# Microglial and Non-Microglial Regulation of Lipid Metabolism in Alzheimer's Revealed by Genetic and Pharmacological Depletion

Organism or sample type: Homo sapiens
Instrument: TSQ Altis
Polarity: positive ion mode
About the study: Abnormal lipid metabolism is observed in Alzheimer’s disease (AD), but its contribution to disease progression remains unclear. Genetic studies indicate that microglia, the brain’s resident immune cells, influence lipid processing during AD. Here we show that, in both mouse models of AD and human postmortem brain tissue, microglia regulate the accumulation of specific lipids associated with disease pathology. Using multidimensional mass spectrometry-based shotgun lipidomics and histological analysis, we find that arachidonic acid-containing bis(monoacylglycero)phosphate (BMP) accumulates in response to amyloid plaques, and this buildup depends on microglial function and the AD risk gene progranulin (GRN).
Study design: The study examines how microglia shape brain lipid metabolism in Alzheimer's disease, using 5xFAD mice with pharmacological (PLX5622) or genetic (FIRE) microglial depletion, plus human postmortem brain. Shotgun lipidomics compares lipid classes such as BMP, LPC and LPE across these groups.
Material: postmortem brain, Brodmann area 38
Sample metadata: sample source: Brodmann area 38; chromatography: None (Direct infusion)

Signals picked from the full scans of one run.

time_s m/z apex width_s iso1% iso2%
6 997.5 3.6e5 12 - -
7 934.4 3.3e5 8 - -
8 952.6 3.6e5 14 - -
8 838.1 3.0e5 5 - -
8 960.3 2.8e5 11 - -
9 717.8 4.5e5 30 - -
9 563.6 3.5e5 8 - -
9 542.0 3.2e5 8 - -
9 877.4 3.2e5 16 - -
9 958.0 2.8e5 8 - -
10 831.8 4.3e5 10 - -
10 713.1 3.8e5 14 - -
10 983.1 2.9e5 13 - -
10 935.1 2.6e5 9 - -
11 570.6 4.6e5 20 - -
11 744.1 4.5e5 8 - -
11 667.6 4.4e5 10 - -
11 967.8 3.8e5 29 - -
11 976.1 3.7e5 13 - -
11 891.8 3.0e5 6 - -
11 905.0 2.9e5 9 - -
11 937.3 2.8e5 6 - -
12 555.3 4.2e5 22 - -
12 746.0 4.2e5 14 - -
12 925.0 3.4e5 11 - -
13 964.3 4.7e5 8 - -
13 540.2 4.0e5 22 - -
13 599.6 3.1e5 10 - -
14 727.9 4.6e5 14 - -
14 828.7 4.3e5 28 - -
14 855.1 3.7e5 12 - -
14 986.2 3.6e5 15 - -
14 916.9 3.1e5 13 - -
15 646.3 4.5e5 6 - -
15 873.5 3.4e5 10 - -
15 993.9 3.4e5 14 - -
15 908.1 3.3e5 18 - -
15 927.0 3.1e5 8 - -
15 857.8 3.1e5 16 - -
15 981.8 3.1e5 16 - -
